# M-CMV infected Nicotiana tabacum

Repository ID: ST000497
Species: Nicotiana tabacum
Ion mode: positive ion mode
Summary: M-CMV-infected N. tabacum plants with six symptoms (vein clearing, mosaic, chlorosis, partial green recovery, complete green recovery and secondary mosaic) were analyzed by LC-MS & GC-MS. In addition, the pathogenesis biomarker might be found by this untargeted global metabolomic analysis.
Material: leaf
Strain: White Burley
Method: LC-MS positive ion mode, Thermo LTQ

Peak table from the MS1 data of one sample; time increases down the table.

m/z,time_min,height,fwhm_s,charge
591.6,5.47,3.4e4,6,-
367.5,5.47,3.1e4,2,-
336.4,5.47,2.6e4,3,-
712.4,5.47,2.4e4,1,1
914.7,5.47,2.3e4,8,-
809.8,5.47,2.0e4,5,-
856.6,5.47,1.9e4,3,1
923.9,5.47,1.9e4,2,-
337.3,5.47,1.9e4,2,-
558.4,5.47,1.8e4,4,-
605.6,5.47,1.8e4,5,-
752.7,5.47,1.6e4,4,-
233.5,5.47,1.2e4,2,-
651.9,5.47,1.1e4,4,-
734.7,5.47,1.1e4,8,-
617.7,5.48,3.1e4,7,-
320.5,5.48,2.6e4,5,-
322.4,5.48,2.3e4,2,-
624.9,5.48,1.6e4,5,-
754.7,5.48,1.3e4,9,-
440.5,5.48,1.2e4,2,-
549.5,5.48,1.1e4,5,-
578.6,5.49,4.4e4,1,-
321.3,5.49,4.4e4,2,-
397.0,5.49,4.1e4,2,-
302.4,5.49,3.6e4,3,-
215.3,5.49,2.1e4,2,-
803.9,5.49,2.1e4,5,-
541.6,5.49,2.1e4,2,-
633.6,5.49,2.1e4,3,-
689.6,5.49,1.9e4,3,-
878.9,5.49,1.6e4,2,-
814.9,5.49,1.3e4,6,-
624.7,5.49,1.2e4,6,-
615.7,5.49,5.6e4,4,-
815.8,5.49,3.6e4,8,1
314.3,5.49,3.3e4,5,-
901.7,5.49,2.6e4,12,-
923.0,5.49,2.5e4,3,-
690.6,5.49,2.4e4,2,-
165.2,5.49,2.4e4,2,-
689.8,5.49,2.2e4,2,-
338.3,5.49,2.1e4,3,-
684.5,5.49,1.7e4,8,-
614.9,5.49,1.7e4,5,-
179.3,5.49,1.6e4,3,-
716.5,5.49,1.6e4,3,-
621.4,5.49,1.3e4,2,-
762.8,5.49,1.1e4,4,-
618.6,5.50,3.9e4,4,-
829.7,5.50,3.1e4,2,1
915.7,5.50,3.0e4,10,-
959.3,5.50,2.8e4,7,-
554.8,5.50,2.3e4,3,-
777.9,5.50,1.6e4,7,1
363.1,5.50,1.5e4,3,-
783.9,5.50,1.4e4,9,-
652.6,5.50,1.4e4,4,-
776.9,5.50,1.3e4,6,-
658.6,5.50,1.2e4,5,-
407.3,5.50,1.2e4,4,-
482.4,5.50,1.2e4,8,-
899.9,5.50,1.1e4,4,-
318.2,5.51,4.7e4,5,-
779.8,5.51,3.8e4,2,1
317.3,5.51,2.9e4,5,-
890.6,5.51,2.8e4,10,1
612.4,5.51,2.5e4,7,-
586.3,5.51,2.1e4,2,-
965.9,5.51,2.0e4,6,1
611.5,5.51,1.9e4,4,-
610.4,5.51,1.8e4,3,-
745.2,5.51,1.8e4,4,-
781.7,5.51,1.7e4,3,-
759.6,5.51,1.5e4,11,-
735.7,5.51,1.4e4,9,1
710.9,5.51,1.3e4,3,-
828.8,5.51,1.2e4,4,-
740.4,5.51,6.0e4,2,1
393.4,5.51,5.0e4,2,1
845.8,5.51,3.9e4,4,-
791.9,5.51,2.9e4,3,1
478.4,5.51,2.6e4,2,-
867.5,5.51,2.5e4,4,1
653.6,5.51,2.3e4,3,-
810.6,5.51,2.0e4,7,-
378.5,5.51,2.0e4,2,-
709.9,5.51,1.7e4,2,-
822.4,5.51,1.4e4,5,-
200.1,5.51,1.3e4,5,-
707.8,5.51,1.3e4,2,-
898.1,5.51,1.3e4,5,-
187.3,5.51,1.2e4,3,-
659.6,5.52,6.1e4,2,1
847.8,5.52,4.8e4,4,1
958.3,5.52,4.4e4,9,1
384.4,5.52,3.3e4,1,-
722.9,5.52,3.2e4,2,-
377.4,5.52,2.6e4,2,-
859.8,5.52,2.2e4,2,-
566.7,5.52,2.0e4,2,-
555.9,5.52,1.9e4,2,-
875.9,5.52,1.7e4,4,-
843.6,5.52,1.7e4,6,-
328.3,5.52,1.6e4,6,-
411.5,5.52,1.5e4,4,-
704.5,5.52,1.5e4,3,-
774.6,5.52,1.5e4,6,-
783.3,5.52,1.4e4,2,-
646.9,5.52,1.3e4,6,-
727.6,5.52,1.2e4,3,-
480.4,5.52,1.1e4,4,-
546.6,5.53,4.5e4,2,1
445.5,5.53,4.2e4,2,1
928.7,5.53,4.0e4,1,1
590.6,5.53,3.6e4,2,-
905.8,5.53,3.2e4,5,-
907.0,5.53,3.2e4,6,-
426.4,5.53,2.7e4,3,-
539.7,5.53,2.5e4,2,-
881.0,5.53,2.5e4,9,-
979.0,5.53,2.4e4,2,-
534.4,5.53,2.3e4,1,-
685.7,5.53,2.3e4,3,-
686.6,5.53,1.9e4,5,-
635.8,5.53,1.9e4,2,-
730.6,5.53,1.8e4,2,-
427.5,5.53,1.7e4,2,-
972.7,5.53,1.3e4,3,-
651.5,5.53,1.3e4,4,-
623.7,5.53,1.2e4,4,-
900.8,5.53,1.2e4,4,-
428.4,5.53,1.1e4,4,-
433.4,5.53,1.1e4,6,-
370.3,5.53,5.7e4,2,1
672.5,5.53,4.9e4,3,1
691.7,5.53,4.1e4,2,1
838.5,5.53,4.0e4,5,1
718.3,5.53,3.4e4,2,-
616.8,5.53,2.4e4,6,-
502.6,5.53,2.4e4,2,-
326.4,5.53,2.3e4,2,-
978.0,5.53,2.2e4,4,-
674.4,5.53,1.8e4,3,1
842.2,5.53,1.7e4,4,-
503.6,5.53,1.7e4,2,-
463.6,5.53,1.3e4,5,-
974.6,5.53,1.1e4,5,-
458.6,5.54,2.5e4,2,-
903.9,5.54,2.4e4,2,-
414.5,5.54,2.2e4,3,-
419.5,5.54,1.6e4,7,-
647.6,5.54,1.4e4,3,-
479.6,5.54,1.3e4,6,-
376.4,5.54,1.1e4,5,-
584.8,5.55,5.9e4,4,-
583.6,5.55,5.8e4,3,-
565.5,5.55,4.4e4,4,1
599.4,5.55,3.2e4,6,-
567.6,5.55,2.3e4,6,-
815.5,5.55,1.4e4,4,-
413.6,5.55,1.2e4,4,-
806.0,5.55,1.1e4,2,-
728.6,5.55,1.1e4,9,-
747.7,5.56,4.7e4,6,1
600.5,5.56,4.1e4,4,-
729.7,5.56,1.8e4,8,-
288.2,5.56,1.5e4,4,-
418.5,5.56,1.3e4,3,-
172.2,5.56,1.2e4,4,-
352.4,5.56,3.2e4,2,-
703.7,5.56,3.0e4,4,-
401.5,5.56,1.9e4,3,-
343.5,5.56,1.8e4,3,-
650.5,5.56,1.7e4,7,-
812.6,5.56,1.7e4,6,-
824.5,5.56,1.5e4,3,-
604.5,5.56,1.5e4,12,-
926.9,5.56,1.3e4,4,-
402.6,5.56,1.2e4,5,-
894.9,5.56,1.1e4,3,-
772.8,5.57,6.1e4,4,-
370.5,5.57,5.9e4,2,-
837.4,5.57,4.8e4,5,-
760.9,5.57,3.7e4,5,-
299.3,5.57,3.1e4,5,-
672.2,5.57,2.9e4,2,-
785.7,5.57,2.2e4,6,-
375.5,5.57,1.8e4,5,-
756.9,5.57,1.2e4,6,-
715.1,5.58,1.7e4,4,-
898.7,5.58,1.4e4,3,-
570.7,5.58,1.1e4,6,-
916.5,5.58,5.9e4,8,-
719.8,5.58,4.2e4,3,1
628.1,5.58,3.3e4,4,-
714.5,5.58,2.4e4,3,-
914.5,5.58,2.4e4,4,-
393.4,5.58,2.3e4,3,-
924.8,5.58,2.1e4,3,-
287.2,5.58,1.8e4,4,-
609.4,5.58,1.8e4,4,-
824.0,5.58,1.8e4,7,1
707.6,5.58,1.5e4,3,-
463.3,5.58,1.3e4,3,-
435.5,5.58,1.2e4,3,-
345.3,5.58,1.2e4,4,-
464.5,5.58,1.1e4,2,-
897.8,5.58,1.1e4,3,-
760.2,5.59,4.1e4,5,1
319.5,5.59,3.6e4,3,-
600.5,5.59,3.5e4,3,-
841.7,5.59,2.7e4,4,1
840.6,5.59,2.6e4,3,-
849.8,5.59,2.5e4,4,-
631.7,5.59,1.8e4,6,-
738.8,5.59,1.6e4,2,-
784.5,5.59,1.5e4,5,-
623.8,5.59,1.4e4,5,-
742.0,5.59,1.3e4,4,-
390.6,5.59,1.2e4,4,-
950.7,5.59,1.1e4,3,-
289.3,5.60,4.2e4,2,-
882.1,5.60,4.2e4,3,-
907.0,5.60,2.7e4,4,-
832.8,5.60,2.6e4,4,-
918.7,5.60,2.0e4,5,-
329.4,5.60,5.5e4,2,-
909.7,5.60,5.1e4,4,1
271.3,5.60,4.2e4,2,-
331.6,5.60,3.1e4,2,-
515.6,5.60,3.0e4,2,1
904.8,5.60,3.0e4,4,-
315.4,5.60,2.7e4,3,-
892.6,5.60,2.6e4,3,-
817.8,5.60,2.5e4,4,1
919.9,5.60,2.4e4,4,1
932.0,5.60,2.0e4,3,1
688.7,5.60,1.9e4,3,-
922.9,5.60,1.8e4,4,-
821.8,5.60,1.8e4,4,1
819.8,5.60,1.7e4,7,-
693.8,5.60,1.7e4,3,-
671.6,5.60,1.6e4,3,-
294.8,5.60,1.5e4,6,-
605.7,5.60,1.5e4,4,1
629.6,5.60,1.5e4,3,-
208.2,5.60,1.4e4,3,-
481.6,5.60,1.3e4,3,-
255.2,5.60,1.3e4,3,-
711.8,5.60,1.2e4,3,-
835.8,5.60,1.2e4,4,-
742.9,5.60,1.2e4,4,-
752.7,5.60,1.1e4,3,-
477.5,5.60,1.1e4,4,-
337.5,5.61,3.3e4,2,1
568.6,5.61,3.2e4,3,1
551.5,5.61,3.0e4,3,1
522.5,5.61,2.8e4,2,-
965.9,5.61,2.5e4,4,-
896.0,5.61,2.5e4,3,1
544.6,5.61,2.4e4,2,-
788.8,5.61,2.4e4,3,-
859.9,5.61,2.4e4,3,1
556.5,5.61,2.2e4,3,-
705.8,5.61,2.2e4,4,-
883.5,5.61,2.1e4,3,-
789.8,5.61,2.0e4,3,1
925.8,5.61,1.7e4,3,-
726.7,5.61,1.7e4,6,-
721.1,5.61,1.6e4,3,-
878.8,5.61,1.5e4,3,-
899.7,5.61,1.4e4,5,-
611.3,5.61,1.4e4,5,-
943.8,5.61,1.3e4,3,-
828.8,5.61,1.3e4,5,-
684.6,5.61,1.3e4,5,-
813.7,5.61,1.3e4,4,-
193.2,5.61,1.3e4,3,-
431.4,5.61,1.3e4,4,-
983.1,5.61,1.2e4,6,-
863.7,5.62,5.2e4,2,1
867.8,5.62,5.2e4,2,1
977.9,5.62,4.9e4,3,1
890.7,5.62,3.6e4,6,-
831.8,5.62,3.1e4,3,-
850.7,5.62,3.0e4,6,1
313.3,5.62,2.1e4,2,-
924.0,5.62,2.0e4,4,-
762.4,5.62,1.9e4,4,-
902.0,5.62,1.9e4,3,-
791.7,5.62,1.6e4,3,-
858.7,5.62,1.6e4,4,-
873.9,5.62,1.6e4,6,-
351.5,5.62,1.5e4,3,-
855.9,5.62,1.4e4,6,-
834.9,5.62,1.4e4,5,-
948.1,5.62,1.4e4,3,1
517.7,5.62,1.4e4,3,-
736.0,5.62,1.1e4,5,-
971.5,5.62,1.1e4,4,-
829.8,5.63,4.3e4,3,-
291.4,5.63,3.3e4,3,-
985.8,5.63,3.2e4,4,1
424.5,5.63,2.9e4,2,-
715.8,5.63,2.7e4,4,-
429.4,5.63,2.5e4,3,-
355.3,5.63,2.4e4,2,-
862.6,5.63,2.0e4,2,-
931.7,5.63,1.8e4,9,-
476.5,5.63,1.6e4,3,-
726.0,5.63,1.6e4,4,-
541.6,5.63,1.5e4,1,-
808.8,5.63,1.5e4,3,-
385.5,5.63,1.5e4,1,-
825.6,5.63,1.5e4,2,-
930.3,5.63,1.5e4,1,-
778.8,5.63,1.3e4,2,-
754.0,5.63,1.2e4,2,-
336.4,5.63,3.1e4,3,-
292.3,5.63,3.0e4,3,-
880.0,5.63,2.5e4,4,-
783.6,5.63,1.9e4,6,-
868.6,5.63,1.7e4,3,-
341.5,5.63,1.6e4,3,-
949.9,5.63,1.5e4,4,-
972.8,5.63,1.2e4,5,-
803.9,5.64,3.0e4,7,-
731.7,5.65,4.1e4,2,1
991.2,5.65,2.9e4,5,-
775.1,5.65,2.5e4,2,-
877.3,5.65,1.2e4,3,-
522.6,5.65,5.4e4,2,-
743.5,5.65,3.4e4,4,-
712.4,5.65,2.8e4,2,-
775.9,5.65,2.1e4,3,-
727.5,5.65,1.3e4,3,-
449.6,5.65,1.2e4,4,-
443.7,5.66,2.7e4,3,-
738.3,5.66,1.7e4,3,-
743.8,5.67,4.5e4,4,1
538.3,5.68,5.1e4,2,1
670.6,5.68,1.3e4,6,-
966.8,5.68,1.2e4,4,-
884.5,5.68,1.1e4,3,-
989.8,5.68,3.3e4,5,-
835.8,5.68,1.3e4,3,-
728.6,5.68,1.1e4,6,-
979.9,5.69,4.7e4,3,1
757.8,5.69,4.0e4,2,1
323.5,5.69,2.2e4,2,-
350.4,5.69,2.0e4,2,-
974.9,5.69,1.9e4,3,-
584.6,5.69,1.9e4,5,-
760.9,5.69,1.4e4,3,-
200.2,5.69,1.4e4,19,-
810.6,5.69,1.2e4,2,-
403.4,5.69,1.2e4,6,-
313.6,5.69,1.1e4,3,-
764.9,5.69,1.1e4,2,-
891.5,5.70,2.5e4,3,-
795.7,5.70,2.4e4,3,-
585.6,5.70,2.1e4,3,-
866.7,5.70,2.0e4,6,-
929.4,5.70,2.0e4,3,-
781.2,5.70,1.7e4,4,-
376.4,5.70,1.4e4,4,-
766.9,5.70,1.2e4,3,-
302.3,5.70,1.2e4,5,-
300.4,5.71,3.3e4,3,-
915.0,5.71,2.5e4,3,-
381.4,5.71,2.0e4,3,-
850.0,5.71,1.8e4,8,-
791.9,5.71,1.7e4,5,-
567.6,5.71,1.7e4,5,-
719.7,5.71,1.6e4,2,-
789.8,5.71,1.6e4,3,-
322.6,5.71,1.4e4,3,-
999.7,5.71,1.3e4,4,-
840.1,5.71,1.3e4,6,-
941.8,5.71,1.2e4,5,-
873.8,5.71,1.2e4,16,-
880.0,5.71,4.0e4,9,-
623.7,5.71,2.4e4,3,-
892.6,5.71,2.4e4,6,-
864.9,5.71,2.3e4,4,-
838.8,5.71,2.3e4,3,-
918.5,5.71,2.1e4,5,-
982.9,5.71,1.9e4,2,-
653.5,5.71,1.6e4,8,-
897.9,5.71,1.4e4,11,1
164.2,5.71,1.4e4,24,-
937.0,5.71,1.3e4,3,-
734.8,5.71,1.3e4,3,-
775.9,5.71,1.2e4,5,-
942.5,5.71,1.2e4,5,-
872.8,5.71,1.1e4,6,-
825.5,5.72,5.9e4,3,-
722.8,5.72,4.0e4,7,-
922.1,5.72,2.9e4,5,-
